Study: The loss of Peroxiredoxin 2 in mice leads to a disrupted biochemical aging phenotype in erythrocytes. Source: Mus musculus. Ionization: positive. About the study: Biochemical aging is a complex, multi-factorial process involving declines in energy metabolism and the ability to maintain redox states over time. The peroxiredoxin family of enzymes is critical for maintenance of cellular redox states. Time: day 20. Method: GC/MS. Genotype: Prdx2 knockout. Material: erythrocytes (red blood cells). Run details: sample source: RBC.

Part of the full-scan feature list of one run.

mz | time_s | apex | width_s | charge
221.1 | 183 | 8.0e7 | 1 | 1
206.2 | 183 | 1.5e6 | 1 | -
207.2 | 183 | 1.3e6 | 1 | 1
95.1 | 183 | 8.9e5 | 1 | -
225.2 | 183 | 5.1e5 | 1 | -
204.4 | 183 | 4.1e5 | 1 | -
219.6 | 183 | 1.6e6 | 2 | -
186.3 | 185 | 3.6e5 | 3 | -
146.1 | 186 | 3.8e5 | 1 | -
72.0 | 186 | 3.9e6 | 4 | -
130.2 | 187 | 3.8e6 | 1 | -
144.2 | 187 | 1.3e6 | 2 | -
129.3 | 187 | 4.2e5 | 3 | -
151.1 | 188 | 1.8e6 | 1 | 1
244.1 | 188 | 7.4e5 | 1 | 1
147.1 | 190 | 7.9e6 | 1 | 1
153.0 | 190 | 4.4e6 | 1 | 1
155.0 | 190 | 1.6e6 | 1 | 1
66.0 | 190 | 9.4e5 | 1 | -
181.1 | 190 | 7.6e5 | 1 | 1
131.0 | 190 | 6.4e5 | 1 | -
93.0 | 190 | 3.8e5 | 1 | -
151.1 | 190 | 3.3e5 | 1 | -
117.1 | 191 | 3.2e5 | 1 | -
146.3 | 191 | 4.5e5 | 2 | -
74.1 | 191 | 4.5e6 | 1 | -
89.1 | 191 | 1.0e6 | 1 | 1
56.1 | 191 | 3.5e5 | 2 | -
146.7 | 192 | 3.8e5 | 1 | -
116.1 | 192 | 7.2e5 | 2 | -
187.6 | 192 | 4.0e5 | 2 | -
97.1 | 196 | 4.3e5 | 1 | 1
149.1 | 196 | 3.2e5 | 2 | -
72.3 | 197 | 1.4e6 | 4 | -
151.1 | 197 | 5.1e5 | 1 | 1
56.1 | 198 | 1.0e6 | 1 | -
69.1 | 198 | 8.9e5 | 1 | -
144.1 | 198 | 5.2e5 | 1 | -
59.1 | 198 | 6.2e5 | 2 | -
89.1 | 198 | 1.7e6 | 2 | 1
204.2 | 198 | 7.6e5 | 1 | 1
100.0 | 198 | 4.3e5 | 2 | -
143.1 | 201 | 4.2e5 | 1 | -
147.1 | 202 | 1.0e7 | 1 | 1
188.2 | 202 | 1.1e6 | 1 | -
203.2 | 202 | 9.8e5 | 1 | -
66.0 | 202 | 9.3e5 | 1 | -
146.1 | 202 | 6.6e5 | 1 | -
131.1 | 202 | 5.0e5 | 1 | 1
114.0 | 202 | 4.9e5 | 1 | -
120.1 | 203 | 4.8e5 | 1 | 1
170.1 | 203 | 7.1e5 | 1 | 1
58.1 | 203 | 1.2e7 | 1 | -
101.1 | 203 | 8.8e6 | 1 | -
86.1 | 203 | 4.2e6 | 1 | 1
72.0 | 203 | 3.3e6 | 2 | -
56.1 | 203 | 8.6e5 | 2 | -
85.4 | 203 | 4.9e5 | 2 | -
143.2 | 204 | 9.5e5 | 2 | -
73.0 | 204 | 2.7e7 | 1 | 1
70.1 | 204 | 2.1e7 | 1 | 1
144.1 | 204 | 1.4e7 | 1 | 1
159.1 | 204 | 7.8e6 | 1 | 1
116.0 | 204 | 5.9e6 | 1 | 1
102.1 | 204 | 4.2e6 | 1 | -
69.1 | 204 | 4.0e6 | 1 | -
158.1 | 204 | 2.8e6 | 1 | -
59.1 | 204 | 1.9e6 | 1 | -
68.0 | 204 | 1.2e6 | 1 | -
100.1 | 204 | 1.1e6 | 1 | -
142.0 | 204 | 7.5e5 | 1 | -
103.1 | 204 | 7.4e5 | 1 | -
60.1 | 204 | 6.1e5 | 1 | -
55.1 | 204 | 5.4e5 | 1 | -
131.1 | 204 | 5.2e5 | 1 | 1
57.1 | 204 | 5.0e5 | 2 | -
64.7 | 204 | 4.5e5 | 2 | -
61.1 | 204 | 4.1e5 | 1 | -
54.1 | 204 | 3.5e5 | 2 | -
64.4 | 205 | 5.8e5 | 1 | -
115.1 | 205 | 3.4e5 | 2 | -
130.1 | 207 | 4.5e6 | 1 | 1
158.2 | 207 | 7.1e5 | 1 | -
172.2 | 209 | 7.8e5 | 1 | -
174.1 | 210 | 2.3e7 | 1 | 1
100.0 | 210 | 1.8e7 | 1 | 1
73.0 | 210 | 1.5e7 | 1 | 1
59.1 | 210 | 5.7e6 | 1 | 1
86.1 | 210 | 3.6e6 | 1 | 1
130.0 | 210 | 2.1e6 | 1 | -
72.1 | 210 | 2.1e6 | 1 | -
189.2 | 210 | 1.1e6 | 1 | 1
117.1 | 210 | 9.8e5 | 1 | 1
131.1 | 210 | 7.6e5 | 1 | -
98.9 | 210 | 7.3e5 | 1 | -
58.1 | 210 | 6.1e5 | 1 | -
116.1 | 210 | 5.4e5 | 1 | -
114.1 | 210 | 5.4e5 | 2 | -
85.1 | 210 | 5.4e5 | 2 | -
171.4 | 210 | 4.3e5 | 2 | -
